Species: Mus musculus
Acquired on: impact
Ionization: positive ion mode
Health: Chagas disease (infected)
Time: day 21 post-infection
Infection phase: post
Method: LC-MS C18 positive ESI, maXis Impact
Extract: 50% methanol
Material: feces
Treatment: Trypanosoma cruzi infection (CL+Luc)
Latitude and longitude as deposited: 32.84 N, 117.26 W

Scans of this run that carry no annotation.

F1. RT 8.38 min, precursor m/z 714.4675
87.0497 (2), 117.0963 (6), 157.1078 (3), 157.1258 (2), 175.1375 (5), 186.1276 (2), 233.1770 (2), 331.2120 (2), 389.2524 (3), 419.2267 (3), 447.2929 (3), 477.2669 (3), 505.3396 (2), 535.3071 (2), 593.3530 (3), 651.3928 (2), 709.4420 (2), 714.4659 (100)

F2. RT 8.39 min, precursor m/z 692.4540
103.0438 (2), 117.0963 (6), 175.1369 (4), 186.1282 (3), 233.1779 (2), 291.2192 (1), 313.2007 (2), 331.2115 (1), 375.2013 (2), 389.2549 (3), 433.2432 (3), 491.2852 (2), 549.3243 (2), 607.3661 (2), 663.4539 (2), 663.9484 (1), 665.4088 (2), 692.4546 (100)

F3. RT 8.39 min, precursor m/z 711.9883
99.0855 (28), 115.0809 (43), 117.0957 (81), 157.1265 (50), 175.1378 (100), 186.1282 (44), 233.1808 (54), 255.1617 (27), 361.1878 (36), 389.2558 (42), 419.2296 (44), 447.2915 (33), 477.2682 (44), 535.3137 (28), 593.3502 (42), 651.3943 (52), 708.7910 (35), 709.4446 (44)

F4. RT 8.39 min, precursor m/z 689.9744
99.0851 (41), 103.0462 (33), 117.0961 (100), 157.1085 (46), 157.1265 (45), 175.1359 (88), 186.1283 (38), 233.1784 (49), 313.2028 (26), 375.1992 (32), 389.2550 (46), 433.2430 (41), 447.2902 (53), 491.2861 (45), 549.3287 (33), 607.3717 (39), 663.4482 (29), 665.4109 (39)

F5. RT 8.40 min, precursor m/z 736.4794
99.0837 (3), 103.0432 (4), 117.0957 (9), 131.0745 (3), 157.1095 (3), 157.1269 (4), 175.1386 (7), 186.1264 (3), 233.1788 (4), 313.2024 (2), 371.2495 (3), 405.2160 (2), 409.2729 (3), 447.2925 (5), 505.3360 (3), 521.2919 (4), 695.4163 (3), 736.4777 (100)

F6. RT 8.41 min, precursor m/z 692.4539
99.0864 (3), 103.0446 (2), 117.0957 (6), 157.1093 (3), 175.1372 (5), 186.1271 (3), 233.1802 (3), 313.2001 (2), 331.2137 (2), 375.2018 (3), 389.2531 (3), 433.2437 (2), 447.2975 (2), 491.2856 (2), 549.3248 (2), 607.3661 (3), 665.4049 (4), 692.4523 (100)

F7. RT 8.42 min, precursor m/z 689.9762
103.0452 (49), 117.0956 (100), 157.1085 (40), 157.1248 (34), 175.1383 (86), 186.1281 (44), 233.1768 (28), 331.2108 (26), 375.2033 (29), 389.2522 (53), 433.2426 (36), 447.2924 (26), 491.2872 (39), 549.3239 (31), 607.3624 (25), 663.4556 (24), 663.9516 (25), 686.4501 (24)

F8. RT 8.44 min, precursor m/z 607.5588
109.1064 (10), 135.1216 (14), 149.1363 (10), 161.1371 (9), 175.1501 (8), 179.1831 (8), 189.1687 (16), 203.1839 (12), 205.1988 (11), 215.1841 (8), 217.1987 (8), 243.2160 (8), 257.2313 (14), 285.2626 (16), 367.3365 (8), 369.3549 (100), 370.3577 (32), 606.0493 (14)

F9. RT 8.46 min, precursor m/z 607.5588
117.0952 (10), 121.1054 (10), 123.1230 (11), 135.1228 (17), 137.1367 (11), 149.1370 (16), 175.1544 (13), 189.1678 (13), 203.1836 (19), 215.1837 (11), 217.1970 (11), 243.2149 (16), 257.2325 (13), 259.2461 (10), 285.2628 (14), 369.3550 (100), 370.3577 (37), 606.0494 (18)

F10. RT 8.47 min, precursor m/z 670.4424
117.0603 (4), 117.0959 (6), 157.1090 (2), 157.1266 (2), 175.1362 (4), 233.1805 (2), 331.2127 (2), 371.2442 (2), 389.2192 (2), 389.2494 (2), 429.2834 (2), 447.2596 (3), 505.2989 (3), 563.3403 (3), 621.3879 (3), 641.4391 (4), 641.9366 (2), 670.4401 (100)

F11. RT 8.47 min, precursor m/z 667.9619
115.0799 (29), 117.0597 (34), 117.0958 (100), 175.1369 (72), 313.1971 (34), 389.2175 (47), 389.2498 (30), 447.2576 (54), 447.2950 (39), 505.3013 (49), 505.3394 (29), 563.3419 (34), 641.4420 (41), 664.4390 (28), 664.7662 (68), 665.0878 (55), 665.4317 (53), 665.7644 (38)

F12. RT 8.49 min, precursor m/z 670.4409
99.0852 (2), 117.0589 (3), 117.0959 (6), 157.1094 (3), 157.1288 (2), 175.1376 (6), 186.1306 (2), 389.2170 (3), 389.2508 (3), 447.2624 (3), 505.2968 (2), 505.3426 (2), 563.3353 (3), 563.3719 (3), 621.3847 (2), 641.4368 (3), 641.9390 (4), 670.4398 (100)

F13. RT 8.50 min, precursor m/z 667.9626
87.0507 (28), 99.0863 (34), 117.0589 (28), 117.0967 (89), 157.1063 (30), 157.1277 (25), 175.1370 (70), 233.1782 (38), 389.2188 (36), 447.2965 (27), 505.3011 (32), 563.3677 (24), 641.4353 (46), 641.9433 (35), 664.4517 (26), 664.7683 (89), 665.0976 (100), 665.4344 (57)

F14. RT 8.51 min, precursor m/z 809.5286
99.0867 (4), 103.0448 (3), 117.0961 (15), 157.1092 (5), 157.1274 (4), 175.1373 (11), 180.0914 (3), 186.1285 (7), 233.1792 (5), 273.1905 (4), 369.3538 (8), 389.2546 (6), 447.2953 (4), 609.3376 (4), 667.3915 (5), 725.4301 (4), 783.4672 (3), 809.5270 (100)

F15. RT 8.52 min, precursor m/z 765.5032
87.0503 (3), 103.0453 (3), 115.0805 (2), 117.0961 (9), 157.1253 (3), 175.1376 (5), 186.1283 (4), 215.1509 (2), 233.1774 (3), 389.2519 (5), 405.2100 (4), 447.2919 (4), 505.3423 (3), 521.2980 (2), 579.3384 (2), 637.3831 (3), 695.4184 (2), 765.5002 (100)

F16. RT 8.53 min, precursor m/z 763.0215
99.0850 (22), 103.0438 (28), 115.0797 (34), 117.0956 (100), 157.1268 (31), 175.1374 (60), 186.1295 (37), 233.1778 (50), 331.2141 (24), 389.2512 (26), 447.2947 (33), 463.2499 (19), 521.2950 (29), 579.3398 (27), 637.3708 (27), 695.4172 (30), 753.4664 (33), 759.5063 (27)

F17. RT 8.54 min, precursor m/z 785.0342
99.0876 (37), 103.0443 (43), 115.0810 (22), 117.0961 (71), 157.1072 (35), 157.1264 (37), 175.1374 (100), 186.1282 (33), 215.1481 (25), 233.1800 (50), 389.2515 (31), 447.2944 (28), 449.2358 (25), 565.3214 (23), 739.4506 (26), 781.0188 (27), 781.5255 (63), 782.0262 (40)

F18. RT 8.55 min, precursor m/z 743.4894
99.0861 (3), 103.0448 (3), 115.0800 (3), 117.0961 (6), 157.1083 (3), 157.1275 (3), 175.1371 (6), 186.1290 (4), 233.1793 (3), 371.2419 (3), 389.2536 (3), 419.2276 (3), 447.2971 (4), 505.3387 (3), 535.3117 (3), 593.3499 (3), 709.4340 (4), 743.4873 (100)

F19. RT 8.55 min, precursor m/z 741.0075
99.0867 (34), 103.0435 (26), 117.0969 (100), 157.1258 (37), 175.1371 (83), 186.1285 (28), 205.1117 (23), 233.1779 (61), 291.2190 (27), 361.1895 (22), 389.2536 (37), 447.2911 (37), 448.2988 (23), 477.2683 (27), 535.3101 (24), 563.3723 (24), 593.3502 (40), 709.4310 (29)

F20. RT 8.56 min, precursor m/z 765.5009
103.0446 (3), 117.0964 (12), 157.1074 (4), 157.1279 (3), 175.1372 (8), 186.1261 (3), 233.1790 (6), 389.2562 (5), 405.2069 (3), 447.2888 (4), 463.2557 (3), 505.3356 (4), 521.2867 (3), 579.3345 (4), 637.3790 (5), 695.4221 (4), 753.4576 (5), 765.5003 (100)

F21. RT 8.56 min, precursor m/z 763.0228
99.0855 (20), 103.0454 (32), 108.0888 (21), 115.0818 (25), 117.0960 (100), 157.1073 (26), 157.1262 (27), 175.1368 (67), 186.1278 (22), 233.1773 (35), 389.2550 (35), 405.2132 (29), 505.3378 (25), 579.3341 (28), 695.4165 (21), 753.4592 (37), 759.5091 (43), 760.0097 (24)

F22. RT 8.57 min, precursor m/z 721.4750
99.0855 (3), 103.0447 (4), 115.0787 (2), 117.0961 (8), 157.1089 (3), 175.1369 (7), 186.1284 (3), 233.1781 (3), 313.1998 (3), 375.1985 (3), 389.2502 (3), 433.2441 (3), 447.2920 (3), 491.2851 (3), 549.3278 (2), 607.3684 (2), 665.4072 (3), 721.4725 (100)

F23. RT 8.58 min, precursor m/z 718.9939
99.0863 (28), 103.0446 (47), 108.0916 (28), 117.0965 (100), 157.1088 (41), 157.1250 (49), 161.0866 (25), 175.1370 (97), 186.1284 (50), 233.1774 (52), 331.2095 (27), 375.2027 (28), 389.2522 (67), 433.2443 (36), 491.2819 (34), 505.3378 (37), 549.3255 (41), 665.4036 (52)

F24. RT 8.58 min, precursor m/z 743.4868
99.0868 (3), 117.0959 (10), 157.1253 (4), 175.1363 (7), 186.1275 (5), 215.1503 (3), 233.1796 (5), 389.2540 (4), 447.2916 (4), 477.2673 (3), 505.3391 (3), 535.3091 (4), 563.3848 (3), 593.3570 (2), 651.3985 (3), 679.4562 (3), 709.4347 (4), 743.4870 (100)

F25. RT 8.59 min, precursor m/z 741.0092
87.0489 (32), 99.0862 (27), 103.0459 (29), 115.0812 (36), 117.0959 (100), 157.1084 (40), 157.1250 (38), 175.1377 (86), 186.1289 (47), 233.1797 (53), 389.2519 (36), 447.2958 (45), 467.3098 (31), 505.3398 (54), 535.3133 (25), 563.3733 (28), 709.4356 (25), 737.4990 (49)

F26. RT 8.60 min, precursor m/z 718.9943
87.0506 (28), 99.0861 (27), 103.0459 (60), 115.0812 (27), 117.0973 (88), 157.1267 (41), 161.0862 (30), 175.1375 (100), 233.1771 (51), 313.2014 (31), 331.2146 (32), 375.2051 (33), 389.2521 (45), 447.2954 (46), 505.3323 (31), 549.3237 (34), 607.3648 (31), 665.3996 (34)

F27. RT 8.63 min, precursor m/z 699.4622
89.0651 (4), 99.0854 (3), 115.0809 (3), 117.0956 (7), 133.0915 (5), 175.1367 (6), 233.1804 (4), 389.2155 (2), 447.2598 (3), 447.2881 (3), 505.3037 (4), 639.7606 (3), 679.4176 (3), 696.4301 (3), 697.0880 (3), 697.4315 (3), 697.7501 (4), 699.4583 (100)

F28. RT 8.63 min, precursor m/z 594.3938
99.0858 (20), 115.0810 (20), 117.0956 (32), 175.1383 (41), 331.2109 (23), 371.2408 (24), 389.2509 (44), 407.1900 (46), 447.2885 (33), 465.2317 (20), 505.3338 (40), 534.3202 (23), 563.3764 (34), 581.3082 (25), 591.3874 (94), 591.7249 (100), 592.0575 (65), 592.3882 (47)

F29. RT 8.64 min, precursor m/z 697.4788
87.0489 (20), 108.0925 (24), 115.0812 (22), 117.0599 (26), 117.0966 (100), 133.0902 (27), 157.1271 (40), 175.1379 (68), 186.1309 (22), 233.1785 (39), 313.2029 (22), 389.2514 (39), 447.2936 (23), 563.3550 (22), 621.3801 (22), 670.4610 (23), 670.9630 (20), 679.4273 (26)

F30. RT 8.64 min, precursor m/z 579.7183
87.0495 (22), 99.0870 (22), 117.0942 (43), 175.1374 (38), 313.2021 (31), 363.1719 (27), 371.2435 (47), 389.2501 (72), 447.2941 (61), 454.2738 (27), 479.2470 (23), 505.3409 (41), 537.2924 (26), 563.3805 (30), 576.3628 (25), 576.7090 (84), 577.0477 (100), 577.3705 (32)

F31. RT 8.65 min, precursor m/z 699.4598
117.0607 (3), 117.0970 (7), 157.1264 (2), 175.1365 (5), 186.1277 (2), 233.1795 (2), 371.2483 (2), 389.2178 (2), 389.2523 (3), 447.2622 (4), 447.2886 (4), 505.3009 (4), 505.3303 (3), 563.3444 (2), 621.3824 (4), 670.4564 (4), 679.4247 (3), 699.4595 (100)

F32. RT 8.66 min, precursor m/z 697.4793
87.0507 (22), 99.0856 (32), 115.0803 (38), 117.0604 (30), 117.0958 (100), 175.1372 (46), 233.1773 (36), 313.2006 (24), 389.2181 (37), 389.2525 (34), 447.2606 (34), 447.2870 (39), 505.3006 (38), 563.3379 (22), 563.3748 (22), 621.3938 (24), 670.4564 (34), 679.4233 (26)

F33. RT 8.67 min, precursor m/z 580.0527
115.0807 (15), 117.0960 (28), 175.1362 (26), 313.1947 (17), 331.2127 (19), 363.1712 (17), 389.2542 (25), 421.2085 (19), 447.2953 (36), 483.2869 (22), 505.3419 (17), 506.3370 (19), 537.2937 (18), 563.3713 (17), 576.7125 (70), 577.0458 (100), 577.3776 (43), 577.7096 (33)

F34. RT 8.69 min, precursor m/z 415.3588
151.0805 (100), 152.0836 (17), 177.0950 (9), 191.1115 (29)

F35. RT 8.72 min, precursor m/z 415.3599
151.0800 (100), 152.0842 (14), 177.0921 (8), 191.1112 (25), 192.1152 (4), 205.1281 (8)

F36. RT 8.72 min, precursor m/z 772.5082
99.0864 (3), 103.0453 (2), 115.0805 (3), 117.0967 (9), 157.1083 (4), 157.1264 (4), 175.1379 (7), 186.1286 (5), 233.1791 (4), 389.2528 (3), 419.2295 (4), 447.2937 (5), 535.3075 (3), 593.3529 (3), 651.3958 (3), 709.4322 (5), 767.4722 (3), 772.5078 (100)

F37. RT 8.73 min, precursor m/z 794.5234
103.0440 (4), 115.0801 (3), 117.0962 (10), 157.1084 (7), 157.1273 (4), 175.1385 (7), 186.1279 (5), 233.1768 (3), 331.2136 (3), 389.2536 (4), 447.2888 (4), 463.2549 (3), 505.3316 (3), 579.3375 (4), 637.3789 (4), 695.4188 (4), 753.4628 (6), 794.5212 (100)

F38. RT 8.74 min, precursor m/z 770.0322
87.0494 (38), 99.0863 (34), 103.0445 (33), 117.0956 (100), 157.1078 (43), 157.1266 (29), 175.1376 (91), 186.1283 (45), 233.1801 (42), 389.2544 (36), 447.3023 (41), 477.2675 (32), 505.3326 (30), 535.3118 (30), 593.3536 (41), 651.3962 (43), 709.4319 (39), 767.4748 (43)

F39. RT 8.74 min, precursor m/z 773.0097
99.0855 (3), 115.0796 (3), 117.0957 (11), 157.1269 (4), 175.1383 (6), 233.1785 (5), 331.2129 (3), 361.1904 (3), 389.2531 (5), 447.2934 (5), 477.2696 (3), 505.3356 (3), 535.3089 (3), 593.3497 (3), 651.3959 (4), 709.4323 (5), 767.4732 (4), 773.0107 (100)

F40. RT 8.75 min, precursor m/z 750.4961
117.0963 (7), 157.1077 (3), 157.1261 (3), 175.1381 (6), 233.1784 (3), 389.2507 (3), 433.2428 (3), 447.2969 (5), 505.3393 (4), 549.3237 (3), 607.3679 (3), 665.4083 (3), 723.4497 (3), 747.4842 (9), 747.8228 (9), 748.1573 (9), 748.4869 (3), 750.4944 (100)

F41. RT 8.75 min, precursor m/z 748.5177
99.0860 (21), 103.0453 (25), 117.0960 (54), 157.1266 (21), 175.1369 (38), 233.1802 (28), 313.2023 (19), 375.1993 (23), 389.2552 (26), 447.2924 (27), 549.3304 (22), 607.3705 (22), 665.4128 (21), 723.4464 (20), 744.8475 (56), 745.1790 (100), 745.5189 (73), 745.8496 (47)

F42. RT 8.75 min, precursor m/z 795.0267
99.0863 (5), 103.0436 (5), 117.0960 (11), 157.1092 (9), 175.1368 (13), 186.1283 (8), 233.1786 (7), 331.2119 (5), 389.2522 (6), 405.2100 (5), 447.2929 (7), 505.3383 (4), 563.3742 (4), 579.3297 (5), 637.3817 (5), 695.4203 (6), 753.4583 (4), 795.0239 (100)

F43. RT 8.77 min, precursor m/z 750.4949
115.0810 (2), 117.0955 (6), 157.1268 (3), 175.1366 (6), 186.1291 (3), 233.1793 (3), 375.1998 (2), 389.2531 (2), 447.2953 (3), 491.2847 (3), 505.3354 (2), 665.4093 (2), 723.4486 (3), 747.4873 (9), 747.8204 (10), 748.1561 (6), 748.4894 (4), 750.4944 (100)

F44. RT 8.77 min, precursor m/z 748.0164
103.0440 (17), 117.0954 (50), 157.1270 (20), 175.1373 (35), 186.1269 (14), 233.1780 (30), 375.2001 (15), 389.2513 (25), 433.2444 (17), 447.2967 (18), 491.2782 (19), 505.3350 (16), 549.3275 (14), 723.4518 (17), 744.8450 (90), 745.1810 (100), 745.5174 (53), 745.8488 (40)

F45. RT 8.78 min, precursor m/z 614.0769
89.0637 (20), 115.0815 (26), 117.0963 (69), 175.1391 (41), 233.1795 (31), 331.2121 (33), 371.2419 (20), 389.2497 (67), 418.2355 (21), 447.2926 (44), 505.3360 (30), 523.2653 (22), 563.3827 (22), 610.7339 (100), 611.0681 (81), 611.4020 (65), 611.7344 (43), 612.4133 (34)

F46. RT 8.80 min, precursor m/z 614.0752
87.0497 (14), 117.0966 (32), 175.1360 (22), 233.1788 (14), 313.2001 (12), 331.2144 (13), 389.2529 (23), 407.1908 (20), 447.2957 (34), 476.2800 (16), 505.3391 (18), 563.3662 (13), 581.3132 (17), 610.7351 (64), 611.0679 (100), 611.4054 (57), 611.7339 (19), 612.4116 (19)

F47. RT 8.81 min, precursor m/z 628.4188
89.0659 (5), 115.0801 (5), 117.0962 (9), 133.0908 (6), 157.1265 (5), 175.1386 (9), 331.2143 (8), 389.2549 (7), 447.2925 (8), 570.7203 (7), 571.0501 (4), 625.0631 (7), 625.4100 (100), 625.7456 (93), 626.0782 (64), 626.4133 (23), 626.7519 (11), 626.9131 (6)

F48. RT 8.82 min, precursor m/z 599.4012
87.0506 (16), 99.0866 (24), 103.0446 (23), 115.0796 (18), 117.0966 (75), 175.1366 (20), 331.2120 (29), 363.1642 (30), 389.2519 (53), 421.2079 (28), 425.2483 (21), 447.2917 (51), 505.3406 (31), 595.3263 (20), 596.0589 (69), 596.3920 (100), 596.7291 (61), 597.0593 (29)

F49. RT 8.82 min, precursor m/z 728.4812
99.0860 (3), 117.0961 (8), 157.1255 (3), 175.1375 (8), 186.1293 (3), 233.1769 (3), 313.2016 (2), 331.2062 (2), 389.2152 (2), 389.2544 (5), 447.2646 (3), 447.2923 (3), 505.3121 (3), 563.3491 (3), 621.3840 (3), 679.4193 (3), 699.4754 (2), 728.4816 (100)

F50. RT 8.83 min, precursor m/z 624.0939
115.0788 (11), 117.0957 (39), 133.0912 (17), 175.1398 (15), 177.1151 (10), 233.1786 (13), 331.2086 (15), 371.2438 (11), 389.2521 (34), 429.2792 (12), 437.2391 (15), 447.2933 (20), 495.2774 (12), 505.3351 (21), 553.3167 (13), 563.3768 (13), 621.4158 (14), 622.0294 (100)

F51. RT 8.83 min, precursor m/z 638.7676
99.0863 (44), 117.0954 (91), 133.0910 (46), 175.1390 (74), 177.1171 (25), 313.1984 (28), 331.2081 (34), 371.2444 (33), 389.2513 (100), 447.2932 (71), 484.2946 (26), 505.3409 (49), 539.3060 (38), 563.3696 (45), 597.3380 (28), 621.4126 (36), 635.4178 (28), 636.4116 (25)

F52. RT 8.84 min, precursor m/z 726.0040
99.0864 (29), 108.0905 (23), 115.0806 (25), 117.0597 (29), 117.0961 (100), 157.1264 (28), 175.1363 (84), 186.1295 (21), 233.1789 (44), 313.2004 (26), 389.2539 (30), 447.2586 (27), 447.2932 (43), 505.2989 (23), 563.3486 (27), 621.3853 (28), 679.4344 (27), 699.4814 (23)

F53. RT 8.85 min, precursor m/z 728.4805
115.0804 (2), 117.0589 (2), 117.0959 (6), 157.1288 (3), 175.1373 (5), 186.1278 (4), 233.1777 (3), 331.2086 (3), 389.2177 (3), 389.2533 (5), 447.2590 (4), 447.2935 (4), 505.3070 (2), 505.3366 (3), 563.3480 (3), 679.4318 (2), 699.4819 (3), 728.4825 (100)

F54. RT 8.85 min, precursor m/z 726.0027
87.0509 (32), 99.0868 (44), 115.0807 (54), 117.0591 (37), 117.0960 (85), 157.1096 (35), 175.1367 (100), 186.1286 (38), 233.1790 (45), 389.2534 (55), 447.2626 (35), 447.2916 (63), 505.2976 (36), 505.3358 (43), 621.3782 (36), 679.4272 (36), 722.4981 (32), 723.1317 (40)

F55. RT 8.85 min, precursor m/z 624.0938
87.0501 (12), 99.0859 (13), 103.0453 (11), 115.0790 (11), 117.0965 (25), 175.1367 (26), 233.1789 (11), 313.2024 (14), 389.2539 (25), 447.2973 (35), 505.3338 (18), 540.0077 (11), 553.3180 (17), 563.3748 (16), 611.3624 (16), 620.7311 (16), 621.4117 (19), 622.0305 (100)

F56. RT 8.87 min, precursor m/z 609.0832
87.0510 (35), 99.0863 (37), 117.0967 (83), 133.0922 (43), 157.1097 (32), 175.1377 (77), 188.1039 (28), 233.1766 (27), 313.2007 (52), 331.2093 (31), 371.2430 (37), 389.2540 (100), 447.2940 (82), 498.3128 (27), 505.3297 (47), 509.2964 (31), 563.3809 (27), 567.3376 (37)

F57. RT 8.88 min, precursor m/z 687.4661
87.0501 (54), 89.0662 (69), 115.0812 (39), 117.0976 (100), 133.0909 (97), 144.0839 (41), 157.1286 (31), 166.0932 (28), 175.1384 (54), 177.1162 (52), 233.1793 (30), 393.2125 (29), 447.2946 (40), 505.3393 (32), 629.4216 (47), 629.7589 (55), 684.4468 (29), 685.2219 (31)

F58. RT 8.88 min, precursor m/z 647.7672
87.0500 (62), 89.0646 (45), 99.0866 (64), 103.0449 (60), 115.0803 (39), 117.0978 (100), 133.0923 (81), 157.1261 (39), 175.1380 (85), 233.1759 (36), 389.2566 (48), 563.3705 (54), 623.3956 (38), 625.3428 (37), 644.7508 (88), 645.0835 (56), 645.4205 (48), 645.7307 (54)

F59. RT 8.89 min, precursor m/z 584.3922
103.0441 (6), 117.0957 (8), 133.0912 (7), 175.1359 (7), 299.1426 (100), 300.1426 (11), 331.2122 (9), 389.2542 (15), 447.2945 (15), 505.3342 (11), 523.3199 (9), 563.3807 (8), 581.0402 (6), 581.3826 (79), 581.7151 (77), 582.0532 (49), 582.3752 (44), 582.8729 (18)

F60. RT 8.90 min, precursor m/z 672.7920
89.0649 (8), 99.0856 (5), 115.0816 (8), 117.0964 (21), 133.0907 (15), 175.1364 (10), 177.1157 (7), 233.1778 (7), 389.2523 (8), 447.2902 (11), 614.7498 (10), 623.4000 (6), 669.4500 (21), 669.7763 (6), 669.9536 (18), 670.4583 (100), 670.7061 (9), 670.9594 (66)
